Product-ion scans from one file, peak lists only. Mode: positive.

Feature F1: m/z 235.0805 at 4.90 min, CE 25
strong (>30%): 212.050 179.107 235.081 227.042 121.029 209.032 163.028 189.044 207.055
medium (5-30%): 57.070 170.975 198.016 226.039 217.098 142.980 208.029 189.077 193.930

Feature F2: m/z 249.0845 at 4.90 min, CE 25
strong (>30%): 249.085 203.081
medium (5-30%): 188.070 146.981 84.080 192.040 177.102 226.954 164.045 186.022 210.051 230.081 193.122 160.075 203.938 58.064 221.067 152.031

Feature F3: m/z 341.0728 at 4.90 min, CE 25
strong (>30%): 183.051
medium (5-30%): 225.121 249.061
weak (<5%): 277.056 184.054 269.111 85.028 97.028 103.038 341.073 283.165

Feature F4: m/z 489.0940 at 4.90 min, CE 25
strong (>30%): 429.061 252.018 354.029
medium (5-30%): 447.073 270.029 359.092 226.039 121.028 313.159 385.071 208.028 328.049 234.008 360.052
weak (<5%): 372.040 294.041 169.061 312.156

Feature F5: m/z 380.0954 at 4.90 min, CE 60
strong (>30%): 136.062
medium (5-30%): 164.071 225.048
weak (<5%): 134.060 127.039 84.081 70.065 85.028 183.037 123.068 209.848 121.028 108.044 128.042 204.065 94.040 116.070 236.238

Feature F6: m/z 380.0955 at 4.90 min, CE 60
strong (>30%): 136.062
medium (5-30%): 164.071 204.102
weak (<5%): 204.065 225.048 121.029 56.965 95.049 107.049 134.060 109.076 70.065 351.722 55.054 345.367 204.122 197.013 119.036

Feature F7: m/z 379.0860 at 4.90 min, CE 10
strong (>30%): 379.086
weak (<5%): 203.091 203.054 315.002

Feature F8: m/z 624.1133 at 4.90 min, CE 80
strong (>30%): 197.012 179.002 56.965 226.039
medium (5-30%): 208.028 169.017 215.023 178.018 196.028 187.028 121.028 255.041
weak (<5%): 151.007 140.017 176.986 239.998 484.967 526.236

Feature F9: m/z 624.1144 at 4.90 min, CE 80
strong (>30%): 197.012 179.002 226.039
medium (5-30%): 56.965 208.028 169.017 178.018 178.225 187.028 215.023 196.028 151.007
weak (<5%): 255.041 121.029 111.044 231.755 488.380 448.150

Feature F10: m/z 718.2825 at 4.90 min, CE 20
strong (>30%): 274.093
medium (5-30%): 292.103 256.082 167.034 488.235 197.044 215.055 578.897 135.127 70.982 179.224 472.476 134.932
weak (<5%): 324.784 464.760 56.979

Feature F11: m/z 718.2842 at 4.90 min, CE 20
strong (>30%): 274.093
medium (5-30%): 292.104 256.082 204.064 488.234 637.058 182.082 306.001
weak (<5%): 362.960 233.128 416.764 147.162 388.272 455.230 413.382 224.200 177.208 653.686

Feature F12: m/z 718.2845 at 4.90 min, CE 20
strong (>30%): 274.093
medium (5-30%): 292.103 178.225 256.082 488.236 444.446 497.736 240.010 432.148 114.856
weak (<5%): 153.166 530.677 478.709 150.950 530.633 482.810 531.499 604.865

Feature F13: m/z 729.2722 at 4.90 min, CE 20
strong (>30%): 314.085 274.092
medium (5-30%): 583.726 438.179 315.089 584.229 292.103 476.138 478.795 488.238 565.916 96.019 434.694 335.727 697.479 313.191 148.191 484.170

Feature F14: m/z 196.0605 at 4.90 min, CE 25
strong (>30%): 121.028

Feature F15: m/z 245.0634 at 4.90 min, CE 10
strong (>30%): 245.063
weak (<5%): 245.132 245.101

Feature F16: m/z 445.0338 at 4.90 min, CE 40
strong (>30%): 134.060 371.008
medium (5-30%): 224.001 384.040 121.029 226.039 327.015 236.024 135.064 225.004 242.103 241.061 254.034 301.036 259.072 208.029 358.056 270.098

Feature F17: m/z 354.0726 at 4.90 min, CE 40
strong (>30%): 226.039 208.028 252.018
medium (5-30%): 270.029 197.012 178.087 244.050 179.002 226.999 244.027 121.029 181.050
weak (<5%): 234.008 176.986 194.997 153.055 168.994 187.004

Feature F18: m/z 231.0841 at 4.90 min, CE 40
strong (>30%): 231.084 173.079
medium (5-30%): 160.985 84.081 105.907 117.979
weak (<5%): 107.020 170.955 79.016 73.926 68.975 82.031 86.010 59.990

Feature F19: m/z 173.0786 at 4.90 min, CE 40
strong (>30%): 154.980 56.965 110.990
medium (5-30%): 85.029 111.001 90.904 150.008 90.948 82.995 106.966 72.937 131.974 87.968
weak (<5%): 122.019 51.940 117.070 86.096 131.086

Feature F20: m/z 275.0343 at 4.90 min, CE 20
strong (>30%): 252.018 270.029 226.039
medium (5-30%): 208.028 234.008 244.050
weak (<5%): 197.116 249.023 231.012

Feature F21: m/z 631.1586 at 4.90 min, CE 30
strong (>30%): 208.060 238.071 162.021 340.063
medium (5-30%): 130.049 303.047 256.081 220.060 164.070 226.071 176.070 237.036 213.123 177.032 97.028 274.092 243.043 257.075

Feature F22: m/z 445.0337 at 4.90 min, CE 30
strong (>30%): 358.057 371.008 134.060 327.015
medium (5-30%): 376.068 402.109 301.035 121.029 384.040 270.098 135.064 224.001 402.050 357.054 326.012 319.046 241.061 252.018

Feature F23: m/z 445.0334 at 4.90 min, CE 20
strong (>30%): 357.054
medium (5-30%): 375.064 326.011
weak (<5%): 370.001 267.991 445.033

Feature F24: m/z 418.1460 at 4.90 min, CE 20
strong (>30%): 182.081
weak (<5%): 358.114

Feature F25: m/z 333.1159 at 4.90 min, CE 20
strong (>30%): 157.084 333.116

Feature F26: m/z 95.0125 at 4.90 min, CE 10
strong (>30%): 95.013
weak (<5%): 83.013 67.054 53.002

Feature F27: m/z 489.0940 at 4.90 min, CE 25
strong (>30%): 429.061 354.029
medium (5-30%): 252.018 447.072 270.029 359.092 360.053 385.071 150.055 372.040 121.029
weak (<5%): 294.040 234.008

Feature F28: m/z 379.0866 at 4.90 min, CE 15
strong (>30%): 379.086
medium (5-30%): 203.092 203.054
weak (<5%): 185.081 361.113 204.063 199.022 167.071 233.150

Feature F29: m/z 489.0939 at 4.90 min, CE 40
strong (>30%): 252.018 226.039 270.029 208.029
medium (5-30%): 328.050 354.029 234.008 359.092 244.050 121.029 226.999
weak (<5%): 150.055 310.039 372.040 341.082 197.013 134.060 346.061

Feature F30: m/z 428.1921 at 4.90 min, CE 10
strong (>30%): 428.192
weak (<5%): 410.181

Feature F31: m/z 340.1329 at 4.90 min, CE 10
strong (>30%): 340.133
weak (<5%): 317.996 164.071 294.040 211.054

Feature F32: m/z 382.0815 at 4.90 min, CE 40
strong (>30%): 226.039 208.028
medium (5-30%): 252.018 270.029 244.050 197.012
weak (<5%): 179.002 130.050 165.007 234.008 176.986 194.997 121.029 206.081 56.965 190.018

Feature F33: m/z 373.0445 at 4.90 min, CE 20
strong (>30%): 269.021
medium (5-30%): 244.026 121.029
weak (<5%): 287.032 226.015 309.143

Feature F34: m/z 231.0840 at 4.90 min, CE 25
strong (>30%): 231.084
weak (<5%): 173.079

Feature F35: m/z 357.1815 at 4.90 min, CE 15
strong (>30%): 357.181

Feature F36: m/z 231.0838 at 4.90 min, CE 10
strong (>30%): 231.084

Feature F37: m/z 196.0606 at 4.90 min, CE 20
strong (>30%): 121.029

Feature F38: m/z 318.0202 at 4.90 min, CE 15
strong (>30%): 292.041 250.019
medium (5-30%): 134.060 274.030 318.021 232.008 260.015 275.014
weak (<5%): 142.086 249.035 275.999 121.028 130.050

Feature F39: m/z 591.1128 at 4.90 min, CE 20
strong (>30%): 415.081
medium (5-30%): 414.070 336.039 396.060 334.060 308.044 238.038 256.049
weak (<5%): 354.049 360.039 280.049 591.113 389.102

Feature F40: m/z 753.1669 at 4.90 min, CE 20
strong (>30%): 396.061 414.071 336.039 334.060 308.044
medium (5-30%): 577.135 354.050 238.039 401.102 360.039 280.049 256.050 378.050 316.050 292.050 266.034
weak (<5%): 419.113 320.044

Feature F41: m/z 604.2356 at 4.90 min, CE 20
strong (>30%): 247.129
medium (5-30%): 247.049 201.124 428.085
weak (<5%): 427.082

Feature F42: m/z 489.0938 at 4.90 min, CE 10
strong (>30%): 429.061
medium (5-30%): 447.072 448.033
weak (<5%): 489.093

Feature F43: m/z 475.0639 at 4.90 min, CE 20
strong (>30%): 257.010 415.032 299.019
medium (5-30%): 311.021 327.016 339.016 313.000 285.005 275.020 256.026 274.036 182.081 355.011 117.085 369.026
weak (<5%): 256.011 298.023 353.032

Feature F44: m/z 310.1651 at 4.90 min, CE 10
strong (>30%): 310.165
weak (<5%): 266.022 238.016 256.012 224.000 107.049

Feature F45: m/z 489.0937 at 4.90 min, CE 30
strong (>30%): 252.018 354.029 270.029 429.061 359.092
medium (5-30%): 447.072 372.040 385.072 226.039 234.008 313.159 121.029 208.029 328.050 377.103 312.156
weak (<5%): 178.227 221.983

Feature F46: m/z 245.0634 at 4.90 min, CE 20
strong (>30%): 245.063
weak (<5%): 187.058

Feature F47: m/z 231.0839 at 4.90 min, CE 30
strong (>30%): 231.084
medium (5-30%): 173.079
weak (<5%): 84.081 160.985

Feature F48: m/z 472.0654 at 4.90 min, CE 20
strong (>30%): 254.011 412.033 296.021
medium (5-30%): 114.066 308.022 324.017 310.001 336.017 352.012
weak (<5%): 282.006 115.070 382.022 350.033 394.022 366.027 290.991 430.043

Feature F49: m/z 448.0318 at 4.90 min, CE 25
strong (>30%): 360.052
medium (5-30%): 226.999 303.031 378.063 134.061
weak (<5%): 342.041 121.029 404.048 245.010 284.021 329.010 270.989

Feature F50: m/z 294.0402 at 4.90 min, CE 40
strong (>30%): 226.039 197.012 208.029
medium (5-30%): 179.002 244.050 215.023 121.029 252.018 56.965 270.029
weak (<5%): 116.997 190.018 196.029 135.008 178.018 134.060

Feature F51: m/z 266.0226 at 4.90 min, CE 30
strong (>30%): 224.001 166.979
medium (5-30%): 134.060 242.011 184.006 165.995 121.029 220.080 241.027
weak (<5%): 205.990 184.990 248.996 114.066 194.101 107.049 112.051

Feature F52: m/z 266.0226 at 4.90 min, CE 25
strong (>30%): 224.001
medium (5-30%): 241.027 166.979 242.012 184.006 165.995 134.060 248.996 220.081
weak (<5%): 121.029 205.990

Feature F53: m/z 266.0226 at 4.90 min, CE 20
strong (>30%): 224.001 241.027 242.011
medium (5-30%): 184.006 166.979 248.996 134.060
weak (<5%): 165.995 121.029

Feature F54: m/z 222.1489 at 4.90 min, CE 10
strong (>30%): 222.149
weak (<5%): 222.078 221.092

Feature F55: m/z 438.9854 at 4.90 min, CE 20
strong (>30%): 280.963 438.985
medium (5-30%): 298.974 262.952 341.017 330.963 280.996
weak (<5%): 359.028 281.966 299.004 201.005 420.975 225.006 312.953 398.801 243.016

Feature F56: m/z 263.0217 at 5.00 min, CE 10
strong (>30%): 263.022
medium (5-30%): 219.032 205.016 183.085 193.016
weak (<5%): 175.005 239.999 182.081 235.108 258.010 221.985 204.992

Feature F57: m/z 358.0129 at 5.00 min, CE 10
strong (>30%): 334.997
medium (5-30%): 353.007 316.986
weak (<5%): 335.999

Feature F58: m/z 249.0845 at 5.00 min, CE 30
strong (>30%): 164.045 249.085 84.080 146.981 192.040 177.102 203.081 203.938 230.081 226.954 188.070 85.064 193.122 186.021 160.075 175.050 58.064
medium (5-30%): 143.063

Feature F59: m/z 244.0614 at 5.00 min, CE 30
strong (>30%): 244.061 228.102 86.095 197.991 199.075 84.080 220.906 151.086 202.051 179.981
medium (5-30%): 152.031 149.059 170.056 100.024 242.117 85.027 157.029 156.045

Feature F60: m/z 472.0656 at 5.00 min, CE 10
strong (>30%): 412.033 114.066
medium (5-30%): 254.011 472.065 115.070
weak (<5%): 430.043 296.033 310.000

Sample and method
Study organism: Homo sapiens
Data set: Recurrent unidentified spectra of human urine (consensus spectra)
